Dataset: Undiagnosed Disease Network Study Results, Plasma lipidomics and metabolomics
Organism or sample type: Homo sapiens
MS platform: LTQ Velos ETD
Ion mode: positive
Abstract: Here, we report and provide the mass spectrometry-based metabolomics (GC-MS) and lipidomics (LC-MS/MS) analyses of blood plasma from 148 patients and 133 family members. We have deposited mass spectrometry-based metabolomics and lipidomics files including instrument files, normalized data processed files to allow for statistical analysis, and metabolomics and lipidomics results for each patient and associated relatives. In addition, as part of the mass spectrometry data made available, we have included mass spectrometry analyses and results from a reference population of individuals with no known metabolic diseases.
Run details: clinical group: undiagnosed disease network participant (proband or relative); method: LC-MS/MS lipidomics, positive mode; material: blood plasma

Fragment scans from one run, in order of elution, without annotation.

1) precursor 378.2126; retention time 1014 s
dominant [25-100%]: m/z 99.102	115.121	123.081	157.085	360.289	361.176
intermediate [5-25%]: m/z 83.061	95.059	111.097	113.019	125.100	127.137	131.089	137.080	139.067	141.115	155.158	171.127	195.130	203.115	230.997	248.210	289.193	290.298	295.166	320.293	343.261	350.357

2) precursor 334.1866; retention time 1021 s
dominant [25-100%]: m/z 97.087	101.085	215.140	299.179	316.200	317.164
intermediate [5-25%]: m/z 99.132	107.134	109.141	111.141	113.097	115.093	121.067	123.162	139.119	141.131	149.112	155.141	157.111	167.007	171.060	187.121	204.170	205.235	271.141	274.246	275.215	298.257

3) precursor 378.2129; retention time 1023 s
dominant [25-100%]: m/z 98.987	111.098	113.120	115.055	123.093	157.096	248.227	318.129	343.099	360.317	361.310
intermediate [5-25%]: m/z 101.105	109.137	125.042	127.049	137.100	141.140	153.140	155.078	171.097	181.180	231.283	290.175	320.251	321.223	332.386	337.199	363.169

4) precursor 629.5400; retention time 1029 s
dominant [25-100%]: m/z 341.381	342.316	343.290
intermediate [5-25%]: m/z 269.257	270.239	629.537
minor [0-5%]: m/z 203.197

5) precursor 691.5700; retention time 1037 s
dominant [25-100%]: m/z 184.074	185.077
intermediate [5-25%]: m/z 186.078
minor [0-5%]: m/z 125.000

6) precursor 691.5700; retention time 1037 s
dominant [25-100%]: m/z 184.075	185.066
intermediate [5-25%]: m/z 186.048	673.615
minor [0-5%]: m/z 672.607

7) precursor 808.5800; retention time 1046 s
dominant [25-100%]: m/z 184.019
intermediate [5-25%]: m/z 185.031
minor [0-5%]: m/z 186.013

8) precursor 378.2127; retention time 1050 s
dominant [25-100%]: m/z 99.061	113.008	123.088	157.110	248.172	360.252	361.166
intermediate [5-25%]: m/z 95.106	111.147	121.132	137.119	139.130	141.147	142.101	155.174	159.160	195.117	213.191	271.124	290.245	311.206	318.262	319.091	320.154	332.364	336.259	343.353	359.395

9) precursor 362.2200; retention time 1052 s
dominant [25-100%]: m/z 344.403	345.209
intermediate [5-25%]: m/z 97.132	99.051	109.113	111.130	113.110	115.097	123.056	181.168	243.110	285.183	302.063	304.178	317.352	327.160
minor [0-5%]: m/z 132.144	141.134	153.130	159.209	167.177	270.310	275.250	287.120	319.190	326.357

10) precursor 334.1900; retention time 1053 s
dominant [25-100%]: m/z 97.128	169.142	316.282	317.241
intermediate [5-25%]: m/z 95.091	99.097	101.033	111.120	113.122	123.146	139.157	141.110	149.137	155.168	157.078	167.094	171.150	187.216	199.211	204.192	215.231	222.139	274.301	288.224	299.297
minor [0-5%]: m/z 180.174	235.077	258.118

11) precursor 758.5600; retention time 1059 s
dominant [25-100%]: m/z 184.025
intermediate [5-25%]: m/z 185.054	186.058

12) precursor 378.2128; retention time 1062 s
dominant [25-100%]: m/z 97.092	99.125	101.099	111.089	113.033	115.094	123.075	157.131	318.313	360.285	361.197
intermediate [5-25%]: m/z 95.116	109.135	141.060	142.107	195.122	231.044	248.189	290.252	311.084	316.131	319.367	334.225	342.127	343.250	350.305	363.284	369.364

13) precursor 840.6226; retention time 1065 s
dominant [25-100%]: m/z 781.634	782.668
intermediate [5-25%]: m/z 502.443	655.796	657.499	780.986	804.626	805.716	822.606	823.587
minor [0-5%]: m/z 604.444	710.545	755.945	829.268

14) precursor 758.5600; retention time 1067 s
dominant [25-100%]: m/z 184.063	185.064
intermediate [5-25%]: m/z 186.055

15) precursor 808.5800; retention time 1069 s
dominant [25-100%]: m/z 184.078	748.587
intermediate [5-25%]: m/z 185.050	624.633	747.733	749.561
minor [0-5%]: m/z 186.057

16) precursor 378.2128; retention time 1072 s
dominant [25-100%]: m/z 360.165	361.170	378.215
intermediate [5-25%]: m/z 97.112	99.007	111.090	113.131	115.125	123.136	141.166	157.009	248.057	272.163	318.152	320.211	342.414	343.237
minor [0-5%]: m/z 87.085	95.092	137.077	155.097	159.160	171.146	227.161	231.041	319.101	334.184	369.080

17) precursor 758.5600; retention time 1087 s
dominant [25-100%]: m/z 184.027
intermediate [5-25%]: m/z 185.051	186.043
minor [0-5%]: m/z 503.087	698.617

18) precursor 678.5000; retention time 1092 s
dominant [25-100%]: m/z 537.479
intermediate [5-25%]: m/z 184.074	535.473	536.476
minor [0-5%]: m/z 95.085	109.101	121.101	209.190	311.295	323.259

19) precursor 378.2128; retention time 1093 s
dominant [25-100%]: m/z 360.229	361.183	378.207
intermediate [5-25%]: m/z 95.125	111.033	113.049	115.117	123.109	141.142	153.090	157.153	191.168	231.153	248.155	318.139	320.190	342.380	343.162
minor [0-5%]: m/z 125.130	137.122	159.069	171.167	181.197	195.129	287.101	293.305	319.175	332.770

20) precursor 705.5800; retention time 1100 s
dominant [25-100%]: m/z 184.074	185.077
intermediate [5-25%]: m/z 186.078

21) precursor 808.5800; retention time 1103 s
dominant [25-100%]: m/z 184.071
intermediate [5-25%]: m/z 185.038
minor [0-5%]: m/z 186.028

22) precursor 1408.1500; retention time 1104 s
dominant [25-100%]: m/z 703.702	704.660	886.858	887.748
intermediate [5-25%]: m/z 705.637	886.152	888.705
minor [0-5%]: m/z 717.654	718.668

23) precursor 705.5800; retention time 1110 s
dominant [25-100%]: m/z 184.074
intermediate [5-25%]: m/z 185.077	186.078
minor [0-5%]: m/z 125.000

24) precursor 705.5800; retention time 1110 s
dominant [25-100%]: m/z 184.076	185.071
intermediate [5-25%]: m/z 186.080	687.626
minor [0-5%]: m/z 686.688

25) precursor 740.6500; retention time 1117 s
dominant [25-100%]: m/z 184.042
intermediate [5-25%]: m/z 185.024	186.019	710.770	722.652

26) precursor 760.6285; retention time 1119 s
dominant [25-100%]: m/z 577.564	701.557
intermediate [5-25%]: m/z 146.982	184.074
minor [0-5%]: m/z 760.631

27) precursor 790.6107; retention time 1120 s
dominant [25-100%]: m/z 184.034	732.595
intermediate [5-25%]: m/z 524.310	731.670
minor [0-5%]: m/z 649.556	772.506	773.584

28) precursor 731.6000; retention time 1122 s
dominant [25-100%]: m/z 184.074	185.077
intermediate [5-25%]: m/z 186.078

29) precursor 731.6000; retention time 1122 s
dominant [25-100%]: m/z 184.053	185.072
intermediate [5-25%]: m/z 186.006	713.704

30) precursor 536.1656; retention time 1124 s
dominant [25-100%]: m/z 149.045	281.051	299.062	415.037
intermediate [5-25%]: m/z 147.066	167.056	221.085	223.064	326.966	341.018	344.977	359.029
minor [0-5%]: m/z 225.043	239.095

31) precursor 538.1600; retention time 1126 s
dominant [25-100%]: m/z 149.045	281.051	282.052	283.049	299.062	300.063	301.059	417.035
intermediate [5-25%]: m/z 147.066	150.044	151.042	167.055	221.085	223.067	225.054	326.966	328.963	341.018	342.018	343.016	344.977	345.978	346.975	361.027	415.037	416.038	419.852	505.109

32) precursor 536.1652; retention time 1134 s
dominant [25-100%]: m/z 149.045	281.052	299.062	415.038
intermediate [5-25%]: m/z 147.066	167.056	221.085	223.064	326.966	341.018	344.977	359.029
minor [0-5%]: m/z 225.043	239.095

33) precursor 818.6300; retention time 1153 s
dominant [25-100%]: m/z 184.038	759.507	760.685	780.725
intermediate [5-25%]: m/z 777.820	781.734	790.841	801.843
minor [0-5%]: m/z 635.589	789.475	791.813	800.791

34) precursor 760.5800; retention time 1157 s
dominant [25-100%]: m/z 184.083	185.081
intermediate [5-25%]: m/z 186.055

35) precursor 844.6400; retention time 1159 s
dominant [25-100%]: m/z 785.656	786.762	806.668	807.673
intermediate [5-25%]: m/z 184.174	661.536	784.853
minor [0-5%]: m/z 502.525	781.743	826.779

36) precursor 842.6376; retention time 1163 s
dominant [25-100%]: m/z 146.982	184.074	659.502
intermediate [5-25%]: m/z 637.521	783.499
minor [0-5%]: m/z 513.237	692.070

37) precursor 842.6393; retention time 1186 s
dominant [25-100%]: m/z 783.582	784.609
intermediate [5-25%]: m/z 184.052	782.617	842.641
minor [0-5%]: m/z 659.642

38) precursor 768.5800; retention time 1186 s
dominant [25-100%]: m/z 184.070
intermediate [5-25%]: m/z 185.051	527.387	709.561
minor [0-5%]: m/z 186.081	526.376	528.373

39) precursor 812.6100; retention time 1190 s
dominant [25-100%]: m/z 184.078
intermediate [5-25%]: m/z 185.051

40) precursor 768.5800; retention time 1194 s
dominant [25-100%]: m/z 184.063
intermediate [5-25%]: m/z 185.065	186.035	527.366	709.543
minor [0-5%]: m/z 528.445	587.632	627.570

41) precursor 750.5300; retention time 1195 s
dominant [25-100%]: m/z 385.274	386.277	387.281
intermediate [5-25%]: m/z 184.074	266.285	267.289	363.290	364.262	365.264	366.268	707.473
minor [0-5%]: m/z 93.070	95.085	105.070	107.085	119.085	131.086	133.102	732.520

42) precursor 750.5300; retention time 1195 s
dominant [25-100%]: m/z 364.286	365.289	366.273	386.269	732.585
intermediate [5-25%]: m/z 385.299	387.281	388.257	609.596	707.519
minor [0-5%]: m/z 266.257

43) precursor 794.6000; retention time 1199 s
dominant [25-100%]: m/z 184.074
intermediate [5-25%]: m/z 146.982	185.077	186.078	611.501	735.495
minor [0-5%]: m/z 589.520

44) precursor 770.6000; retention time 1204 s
dominant [25-100%]: m/z 184.044
intermediate [5-25%]: m/z 185.049	186.075

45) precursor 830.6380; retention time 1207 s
dominant [25-100%]: m/z 184.074	647.562
intermediate [5-25%]: m/z 125.000	146.982	185.078	646.555	647.432	771.560
minor [0-5%]: m/z 104.106

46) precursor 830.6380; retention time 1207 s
dominant [25-100%]: m/z 771.546
intermediate [5-25%]: m/z 184.045	647.536	770.573	772.703	794.657	812.726
minor [0-5%]: m/z 504.415	707.477	790.678

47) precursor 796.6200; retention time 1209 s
dominant [25-100%]: m/z 184.096
intermediate [5-25%]: m/z 184.997	736.603	737.560
minor [0-5%]: m/z 612.590	735.817

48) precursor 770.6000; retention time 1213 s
dominant [25-100%]: m/z 184.044
intermediate [5-25%]: m/z 185.037	186.036
minor [0-5%]: m/z 502.469	503.406

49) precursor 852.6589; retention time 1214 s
dominant [25-100%]: m/z 735.649	792.600	793.628	794.653
intermediate [5-25%]: m/z 184.203	283.305	478.399	490.403	491.595	551.400	579.564	582.628	585.603	609.633	669.632	670.558	677.557	699.493	767.630	790.752	795.726	808.625	809.588	816.778	817.723	834.649	836.640
minor [0-5%]: m/z 835.638

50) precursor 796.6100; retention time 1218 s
dominant [25-100%]: m/z 184.083
intermediate [5-25%]: m/z 185.075
minor [0-5%]: m/z 186.065	616.707	753.674

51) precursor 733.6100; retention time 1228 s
dominant [25-100%]: m/z 184.079	185.062
intermediate [5-25%]: m/z 186.071	715.717
minor [0-5%]: m/z 733.621
